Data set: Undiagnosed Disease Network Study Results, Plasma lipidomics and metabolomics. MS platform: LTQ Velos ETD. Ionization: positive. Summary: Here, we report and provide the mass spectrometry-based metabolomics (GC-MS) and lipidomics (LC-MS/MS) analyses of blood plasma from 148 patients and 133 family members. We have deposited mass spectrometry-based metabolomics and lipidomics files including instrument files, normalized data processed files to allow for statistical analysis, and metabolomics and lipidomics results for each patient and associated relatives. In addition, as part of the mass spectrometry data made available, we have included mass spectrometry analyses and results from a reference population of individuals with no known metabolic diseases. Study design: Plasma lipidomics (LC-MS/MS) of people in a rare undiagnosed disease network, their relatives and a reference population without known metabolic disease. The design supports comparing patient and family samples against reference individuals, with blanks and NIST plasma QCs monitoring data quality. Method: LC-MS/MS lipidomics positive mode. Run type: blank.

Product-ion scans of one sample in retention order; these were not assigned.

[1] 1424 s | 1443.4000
324.9966	3
326.1180	2
326.9695	2
341.0253	14
344.9497	2
355.0071	32
356.1692	11
359.0421	3
371.1367	8
372.0745	4
415.0416	3
429.0717	42
430.1132	19
445.1818	7
446.1134	4
503.1389	22
504.0535	12
577.1354	3
578.1993	3
652.0882	4
948.0664	2
1037.3430	3
1096.3799	2
1169.7445	3
1185.2010	3
1186.3945	3
1265.3986	2
1355.2118	4
1383.4137	3
1390.6449	2
1391.7537	5
1406.2899	22
1407.2838	41
1408.1874	100
1424.9559	5
1426.5621	4

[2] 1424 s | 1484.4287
533.4238	60
671.1796	54
818.9684	45
875.5463	9
893.2924	69
1010.5605	29
1021.3729	37
1025.6387	16
1041.3016	16
1058.0287	22
1082.8137	48
1131.8820	56
1133.6166	49
1189.4497	16
1197.6556	27
1221.2103	19
1256.7214	52
1270.9515	100
1279.0481	29
1342.5861	77
1363.1781	41
1397.2980	38
1417.6215	90
1442.7263	40
1449.0543	37
1462.5540	21
1465.7542	43
1467.3119	77
1468.0266	77

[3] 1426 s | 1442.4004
325.0627	4
341.2051	10
355.1633	49
371.2681	6
415.1083	5
429.1069	59
445.1660	17
503.1452	52
519.2241	4
577.1945	4
651.3812	6
786.7251	3
944.2823	2
963.4856	4
1031.9637	2
1036.5616	2
1082.1545	3
1131.2188	2
1156.4927	3
1158.7328	3
1162.6639	2
1163.9712	2
1166.3484	3
1169.3488	5
1185.5875	8
1283.9668	4
1354.2178	3
1382.0820	2
1389.4218	4
1390.5898	8
1391.2662	2
1405.0935	8
1406.2499	32
1407.3046	100
1424.2463	5
1426.7235	5

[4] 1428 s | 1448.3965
90.0060	67
115.9279	77
220.1076	76
292.3448	74
385.0237	71
407.0874	72
413.9923	71
830.4335	87
1177.8348	95
1281.4597	67
1281.5793	67
1369.8555	100
1432.3165	79

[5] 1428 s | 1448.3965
505.1585	35
1412.8336	52
1413.4723	100

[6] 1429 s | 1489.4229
449.1080	12
610.3585	11
641.2979	6
1025.9612	25
1046.8116	13
1139.8406	5
1205.5519	13
1243.7260	22
1267.4197	12
1326.9753	16
1344.1704	28
1357.7620	26
1371.8860	34
1398.6598	11
1401.7998	30
1432.1345	22
1445.1436	19
1445.8123	18
1451.0173	22
1461.4479	8
1471.4667	20
1473.3888	100
1476.5898	9

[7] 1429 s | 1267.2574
360.2310	7
525.1689	11
597.2649	7
613.3682	11
772.0377	8
789.2564	11
842.0883	11
851.6133	12
927.9512	8
955.7626	16
966.2800	8
981.9974	7
1007.4366	11
1053.7919	16
1068.0083	14
1128.4532	9
1129.3082	16
1142.6447	11
1161.3715	26
1166.8287	13
1168.5188	8
1179.9703	35
1180.9966	15
1207.6660	21
1208.5249	14
1209.4205	9
1211.0879	7
1217.1781	93
1224.3419	15
1226.2397	15
1230.8755	8
1232.2435	18
1233.2700	100
1235.2822	24
1250.0165	23
1251.2244	45

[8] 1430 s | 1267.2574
431.2490	14
564.3150	12
691.8893	13
894.2236	12
937.7100	13
946.8878	14
979.6692	11
1035.9858	18
1045.4012	13
1054.3076	12
1110.7993	12
1128.2728	36
1144.2936	15
1147.1356	13
1160.2175	22
1165.1899	15
1167.3356	11
1175.2909	12
1177.0656	18
1179.1685	41
1180.2168	11
1182.8876	26
1189.3694	17
1193.0438	16
1204.0973	11
1207.1650	43
1208.2407	11
1215.2251	41
1216.2888	100
1223.5156	23
1231.1140	15
1232.1711	71
1248.9232	26
1250.0906	46
1250.8743	11
1258.7463	11

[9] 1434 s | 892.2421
91.0574	1
147.0657	6
149.0449	43
167.0554	6
207.0320	8
209.0112	2
221.0844	58
223.0632	4
225.0429	38
227.0219	2
239.0949	21
266.9990	9
268.9781	2
281.0508	44
283.0302	2
285.0096	27
295.1035	4
299.0615	38
324.9850	2
326.9650	4
341.0179	70
342.9971	2
344.9767	9
355.0699	100
359.0283	68
400.9846	18
415.0363	19
418.9947	7
429.0887	31
460.9515	2
475.0026	5
489.0547	3

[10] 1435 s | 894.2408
147.0650	14
149.0447	74
167.0556	11
207.0316	11
221.0844	89
222.0846	17
223.0797	16
225.0427	48
226.0425	12
227.0394	14
239.0946	36
266.9984	13
281.0509	54
282.0505	19
283.0484	15
285.0096	33
286.0100	13
287.0051	13
299.0616	46
300.0631	17
301.0586	15
341.0176	77
342.0170	40
343.0155	42
355.0699	100
356.0708	46
357.0676	64
359.0280	71
360.0292	34
361.0261	43
400.9835	13
415.0374	12
417.0362	12
429.0901	25
430.0902	11
431.0886	22

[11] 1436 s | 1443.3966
355.3003	7
503.2496	12
536.0591	10
752.7052	7
808.4824	7
848.6481	5
940.7649	7
978.4508	6
999.6427	6
1085.0450	5
1167.2527	10
1193.9078	6
1222.3881	7
1261.1897	10
1263.5475	10
1281.8051	8
1323.0574	6
1337.4489	19
1339.9673	7
1344.0105	7
1353.4824	6
1354.2589	6
1355.1490	13
1356.0922	100
1357.0793	29
1359.0758	9
1369.1788	5
1381.5461	12
1384.3204	10
1386.0597	9
1407.8210	9
1408.9996	20
1410.7161	14
1425.4711	7
1426.6522	23
1436.2178	7

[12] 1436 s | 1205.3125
250.8860	17
269.0400	19
281.0974	45
298.9481	21
325.1608	22
326.9835	16
341.1286	55
343.1126	35
354.9802	56
356.1232	51
356.9717	26
371.1380	100
372.0851	46
429.1341	35
430.1876	16
431.0791	25
445.1792	48
446.1749	45
447.2059	27
504.0734	16
519.2200	13
668.9948	14
671.2203	13
984.9203	15
993.5576	18
1029.7981	13
1117.9635	51
1118.8625	44
1124.0094	23
1132.1783	13
1146.0898	16
1147.0553	16
1148.0453	15
1149.7583	13
1175.7363	17
1190.0035	25

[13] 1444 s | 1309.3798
281.1169	7
341.0190	14
343.0469	7
345.0153	4
355.2004	21
356.1817	7
359.0511	6
371.1269	15
416.0115	9
429.2449	19
430.0651	18
653.1015	17
725.7109	5
801.3472	11
816.8580	9
859.4610	7
1008.9996	4
1013.1631	9
1029.0118	5
1088.0779	7
1133.2419	5
1180.5240	4
1201.4186	10
1222.0437	8
1225.7676	14
1245.1243	20
1247.1034	8
1250.0493	9
1258.7968	7
1260.0662	38
1261.3535	100
1275.1918	26
1277.2783	6
1291.7799	9
1292.9569	10
1294.3252	8

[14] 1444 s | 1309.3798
355.2015	38
429.1307	49
446.0357	10
475.3012	7
503.2592	21
504.2501	40
578.1596	16
597.1157	8
650.9980	8
741.1988	8
879.2112	7
904.2556	9
953.7361	7
1026.3373	9
1052.2203	14
1078.6364	9
1122.1331	9
1122.8057	6
1144.9871	8
1147.1818	9
1173.0435	20
1203.7972	11
1219.1317	12
1221.1012	92
1222.2086	7
1232.3082	9
1244.0686	17
1250.1119	16
1258.3279	20
1259.3838	29
1260.3236	100
1265.9579	14
1274.3182	46
1275.1733	7
1290.3842	8
1291.8850	10

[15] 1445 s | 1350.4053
326.1749	8
428.1882	7
522.2278	11
617.9278	6
841.5743	18
847.5593	9
907.4875	10
953.7030	13
975.5276	16
1067.3745	8
1087.3121	6
1096.3872	8
1104.0947	13
1173.2872	30
1174.2865	6
1175.0181	14
1189.4355	13
1215.4189	7
1218.6322	16
1222.2153	8
1247.0790	52
1261.7853	15
1263.3337	100
1264.2314	9
1277.3009	7
1291.4841	14
1293.2515	10
1294.9359	10
1302.3878	20
1304.4850	22
1307.5822	38
1309.5363	25
1313.7266	28
1315.9287	11
1329.9714	14
1333.5435	41

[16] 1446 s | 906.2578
147.0663	8
149.0448	49
167.0549	5
196.1158	2
207.0321	10
209.0058	2
221.0843	70
225.0428	38
239.0948	29
266.9994	10
280.1999	2
281.0507	46
285.0093	29
295.0990	5
299.0615	42
326.9651	5
332.2599	3
341.0174	79
344.9757	8
355.0698	100
359.0282	68
373.0785	3
400.9845	20
402.0943	2
415.0367	20
417.4909	2
418.9952	6
429.0880	32
444.4181	2
475.0060	7
489.0489	3
647.3270	3
685.3559	2
902.9257	2

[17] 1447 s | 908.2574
147.0656	13
149.0448	71
167.0553	11
207.0321	11
221.0843	90
222.0847	22
223.0805	17
225.0428	53
226.0429	11
239.0947	33
266.9989	12
281.0507	53
282.0510	18
283.0483	17
285.0092	34
286.0096	11
287.0069	12
299.0615	47
300.0619	17
301.0586	15
341.0176	71
342.0180	35
343.0159	37
355.0698	100
356.0705	47
357.0677	56
359.0281	69
360.0284	32
361.0259	36
400.9842	15
402.9825	13
415.0361	17
417.0348	13
429.0883	25
430.0893	18
431.0869	23

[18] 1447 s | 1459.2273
595.9263	6
669.5526	9
864.8630	11
881.6256	16
998.0475	21
1077.0837	9
1101.3718	20
1114.4879	6
1145.0170	5
1175.2770	28
1188.5687	43
1233.1144	21
1235.4304	63
1249.1471	100
1261.3477	24
1262.1307	23
1263.2179	19
1278.1812	7
1283.9728	20
1300.5464	17
1320.9451	18
1323.2379	20
1336.3690	13
1337.2843	95
1339.0991	17
1354.1482	24
1370.9585	23
1371.9529	8
1400.4526	21
1402.4667	19
1411.3065	95
1414.0741	16
1424.1323	48
1425.3304	75
1426.7128	46
1427.4160	58

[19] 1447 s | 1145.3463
267.0815	16
268.9158	47
280.9987	36
298.9869	16
325.1114	13
327.2790	24
341.1697	15
355.0703	100
356.2088	31
359.1211	19
360.3952	13
361.0918	21
371.3335	45
372.1979	18
373.1725	31
429.2936	47
445.3057	52
446.2104	49
447.3422	35
504.2125	15
519.3270	36
520.2827	13
745.6075	13
864.0333	16
984.4440	13
1014.4014	26
1027.1235	13
1058.2681	58
1059.2410	32
1061.3470	23
1092.8950	13
1100.9573	22
1112.3485	14
1127.9938	15
1128.7141	29
1129.4473	27

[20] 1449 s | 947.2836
254.2197	16
281.1046	17
474.0810	26
506.7524	19
551.1969	37
614.3612	48
629.6837	20
630.4396	19
643.5913	16
702.5088	25
719.5273	18
775.5198	25
781.9470	28
818.7950	19
831.5463	20
841.8539	25
863.9114	16
874.1487	20
884.6557	82
886.7943	41
887.8043	43
889.5236	45
901.6190	42
902.8542	46
904.9366	19
911.5630	35
914.9427	22
919.9958	62
920.8701	33
927.1929	29
928.8683	48
929.8139	53
930.9309	100
935.7783	32
936.6935	28
938.6163	41

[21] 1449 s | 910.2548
147.0659	13
149.0448	82
151.0414	20
221.0840	80
222.0843	32
223.0807	43
225.0428	59
226.0436	22
227.0390	22
239.0942	29
241.0912	14
281.0506	37
282.0511	27
283.0479	39
285.0087	26
286.0087	13
287.0067	26
299.0612	41
300.0621	21
301.0582	33
341.0175	41
342.0176	31
343.0154	63
344.0148	19
355.0695	68
356.0709	53
357.0673	100
358.0666	34
359.0287	48
360.0280	38
361.0259	65
362.0245	16
402.9816	20
417.0325	18
429.0872	14
431.0872	31

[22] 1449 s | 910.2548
221.1046	4
266.9604	6
268.9655	5
281.0667	7
282.0522	5
283.1618	8
284.0971	2
285.0320	2
287.1119	2
297.1567	2
298.9546	3
327.0129	3
341.0679	11
342.0702	10
343.0638	17
344.0334	9
345.0688	6
355.0909	33
356.0877	25
357.0967	46
358.1040	16
359.0792	15
360.0602	3
361.0988	3
429.1370	42
430.1174	52
431.0949	100
432.0912	41
433.1170	39
504.2018	2
505.2460	7
506.1920	4
507.1538	5
579.2822	2
892.6067	4
893.2804	12

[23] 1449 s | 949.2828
311.3488	34
353.3282	40
386.3716	49
411.3479	75
414.2856	30
429.1343	67
431.4514	52
461.4528	57
498.8536	81
509.6611	50
519.5180	40
529.3714	30
596.6418	31
620.5922	34
657.1156	39
701.5879	46
705.6860	47
707.5394	34
719.6691	34
779.9462	38
818.5883	36
835.8181	49
844.0923	53
864.3332	85
867.9547	29
878.9683	44
888.8618	50
889.6235	79
896.7715	66
905.7633	66
916.8367	100
917.9485	45
931.4280	97
932.1013	31
932.9311	55
936.9332	32

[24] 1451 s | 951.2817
310.2640	33
311.3726	62
413.3701	41
430.2698	54
579.5253	49
600.7129	58
642.7061	34
647.7427	40
650.3893	37
656.8459	68
704.3317	33
705.4418	41
729.0305	64
730.0306	38
755.3435	66
776.5888	42
821.4810	51
847.5054	34
850.0145	37
861.8494	44
863.1764	86
864.2100	44
866.8958	44
875.0072	37
877.6027	45
888.8403	45
890.8958	46
891.5458	42
907.0173	43
911.0081	100
911.9542	82
915.4941	40
923.9955	70
927.9006	100
933.0914	55
933.8538	97

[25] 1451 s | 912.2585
357.0674	83
897.1841	100

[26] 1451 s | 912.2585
223.1615	4
267.0373	4
269.0337	6
281.0914	6
282.0566	7
283.0662	11
284.0705	5
285.0440	6
326.9676	4
341.0739	9
342.0533	11
343.0457	20
344.0264	15
345.0284	14
355.0885	20
356.0977	25
357.0946	55
358.0834	37
359.0656	37
360.0272	8
361.0641	9
362.0350	4
429.1035	21
430.1310	38
431.1009	100
432.1254	90
433.1149	93
434.0817	34
435.0937	15
505.1632	6
506.1730	7
507.1570	8
508.0839	4
893.6948	7
894.4803	11
895.2853	15

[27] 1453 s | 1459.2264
1072.0728	1
1100.2394	1
1146.0111	2
1159.0049	2
1160.2523	4
1174.1998	3
1233.2239	3
1234.2551	14
1247.1438	4
1248.1885	23
1261.3925	2
1262.3634	6
1320.5471	1
1321.3784	9
1322.2229	41
1334.8112	5
1335.5791	25
1336.2756	100
1336.9305	4
1351.2916	9
1352.2489	29
1354.1101	1
1371.0901	1
1408.8088	2
1409.6494	12
1410.3241	50
1423.2360	2
1424.2897	13
1426.1173	18
1441.5612	4
1442.2856	7

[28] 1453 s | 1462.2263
538.1769	10
714.4209	7
909.8690	10
961.7465	6
996.0421	14
1027.3239	21
1043.1605	7
1058.9502	16
1127.8872	7
1146.3121	14
1149.1168	7
1162.2909	10
1173.4255	6
1237.3728	19
1249.3778	14
1251.3828	6
1265.3472	9
1266.1067	20
1283.1622	18
1325.3000	83
1337.2881	20
1338.4877	8
1339.2759	45
1346.1083	28
1354.9984	18
1396.0798	10
1409.8945	27
1412.3578	20
1413.2922	100
1417.4282	15
1418.4199	11
1426.3365	25
1427.2347	33
1429.3247	81
1444.4454	72
1446.3806	14

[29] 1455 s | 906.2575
147.0654	8
149.0447	46
167.0552	6
207.0321	8
209.0116	3
221.0842	67
223.0619	1
225.0427	38
227.0209	2
239.0945	24
266.9992	9
281.0505	47
285.0092	28
295.1025	5
299.0613	41
324.9855	3
326.9654	4
339.0364	1
341.0175	74
342.9970	1
344.9757	9
355.0696	100
359.0278	67
400.9840	18
415.0359	18
418.9953	6
429.0880	34
460.9507	2
475.0034	7
489.0535	3
534.9686	2

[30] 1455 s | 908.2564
147.0651	12
149.0448	77
151.0415	8
167.0553	11
221.0842	100
222.0844	23
223.0799	16
225.0426	63
226.0430	17
239.0947	39
281.0501	54
282.0523	16
283.0480	13
285.0090	27
287.0056	12
299.0615	50
300.0624	14
301.0598	15
341.0175	77
342.0173	35
343.0156	38
355.0697	95
356.0701	46
357.0677	59
359.0279	79
360.0281	31
361.0242	39
400.9842	13
401.9857	9
402.9812	15
415.0350	14
416.0414	12
417.0360	10
429.0876	22
430.0883	11
431.0869	24
